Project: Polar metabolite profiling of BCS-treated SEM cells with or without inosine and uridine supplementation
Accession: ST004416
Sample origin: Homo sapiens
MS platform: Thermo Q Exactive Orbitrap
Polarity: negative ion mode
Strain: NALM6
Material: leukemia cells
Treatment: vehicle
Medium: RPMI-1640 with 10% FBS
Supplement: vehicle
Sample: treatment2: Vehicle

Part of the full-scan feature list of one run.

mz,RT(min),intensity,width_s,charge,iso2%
381.988,15.98,7.1e5,21,1,5
499.149,15.98,4.2e4,92,-,-
389.986,15.98,3.7e4,69,-,-
284.974,15.98,2.6e4,84,-,-
207.031,15.98,2.3e4,16,-,-
234.922,15.98,2.3e4,28,-,-
288.950,16.00,7.6e4,102,-,-
337.998,16.00,3.6e4,22,-,-
217.036,16.00,2.9e4,46,-,-
394.757,16.00,2.6e4,34,-,-
200.003,16.00,2.6e4,5,-,-
607.939,16.00,2.5e4,15,-,-
199.098,16.00,2.2e4,12,-,-
127.053,16.00,2.2e4,6,-,-
175.018,16.02,4.2e4,29,-,-
222.983,16.02,3.6e4,67,-,-
513.165,16.04,2.7e4,36,-,-
129.021,16.06,1.3e6,12,-,-
396.970,16.06,1.4e5,28,-,-
184.992,16.06,2.7e4,36,-,-
260.918,16.06,2.4e4,7,-,-
89.024,16.08,5.2e5,21,-,-
194.941,16.08,5.5e4,108,-,-
260.873,16.08,4.3e4,157,-,-
196.980,16.08,2.7e4,15,-,-
226.182,16.08,2.6e4,7,-,-
492.864,16.08,2.3e4,23,-,-
393.999,16.08,2.2e4,12,-,-
80.965,16.10,6.1e5,4,-,-
533.059,16.10,7.8e4,19,-,-
199.026,16.10,3.2e4,18,-,-
333.019,16.10,3.0e4,6,-,-
433.932,16.10,2.6e4,15,-,-
137.045,16.10,2.4e4,12,-,-
179.047,16.10,2.3e4,13,-,-
112.990,16.12,1.5e5,8,-,-
442.962,16.12,5.9e4,91,-,-
329.925,16.12,2.6e4,79,-,-
108.005,16.12,2.2e4,23,-,-
485.134,16.14,4.0e4,80,-,-
174.938,16.14,2.6e4,27,-,-
154.986,16.14,2.2e4,24,-,-
194.988,16.14,2.1e4,19,-,-
100.012,16.16,3.6e4,64,-,-
188.987,16.16,3.2e4,50,-,-
108.023,16.16,2.6e4,34,-,-
431.970,16.18,4.5e4,23,-,-
170.997,16.18,3.9e4,19,-,-
77.970,16.18,2.5e4,30,-,-
177.093,16.18,2.4e4,7,-,-
332.897,16.18,2.4e4,7,-,-
327.181,16.18,2.4e4,22,-,-
261.966,16.20,1.2e5,44,-,-
212.003,16.20,3.3e4,34,-,-
138.943,16.20,3.2e4,39,-,-
206.031,16.20,2.5e4,16,-,-
152.048,16.20,2.4e4,12,-,-
216.993,16.20,2.2e4,10,-,-
391.982,16.22,2.3e4,7,-,-
341.109,16.22,2.2e4,31,-,-
127.053,16.22,2.1e4,12,-,-
406.903,16.24,1.7e5,104,-,-
283.961,16.24,6.1e4,44,-,-
138.003,16.24,2.6e4,12,-,-
123.058,16.24,2.4e4,13,-,-
151.995,16.24,2.2e4,22,-,-
238.892,16.24,2.2e4,31,-,-
494.890,16.24,2.1e4,18,-,-
352.991,16.24,2.1e4,10,-,-
175.018,16.26,4.0e4,27,-,-
312.894,16.26,3.3e4,99,-,-
197.978,16.26,2.5e4,15,-,-
236.912,16.28,4.9e4,108,-,-
259.977,16.28,3.7e4,50,-,-
274.880,16.28,2.6e4,73,-,-
118.024,16.28,2.1e4,23,-,-
112.990,16.30,1.9e5,12,-,-
334.003,16.30,2.9e4,24,-,-
134.917,16.30,2.8e4,58,-,-
289.029,16.30,2.3e4,56,-,-
226.182,16.30,2.2e4,8,-,-
459.042,16.30,2.1e4,10,-,-
407.902,16.32,3.9e4,85,-,-
168.837,16.32,3.8e4,71,-,-
333.019,16.32,2.3e4,7,-,-
96.960,16.34,5.8e5,28,-,-
369.988,16.34,1.4e5,17,1,-
265.148,16.34,5.7e4,102,-,-
392.863,16.34,3.8e4,97,-,-
335.902,16.34,2.6e4,30,-,-
281.249,16.34,2.2e4,36,-,-
130.089,16.36,2.9e4,32,-,-
206.031,16.36,2.3e4,7,-,-
430.864,16.38,2.9e4,65,-,-
229.987,16.38,2.7e4,18,-,-
128.037,16.40,7.5e5,18,-,-
89.024,16.40,5.5e5,16,-,-
219.042,16.40,3.1e4,22,-,-
134.962,16.42,4.3e4,141,-,-
175.019,16.42,3.1e4,39,-,-
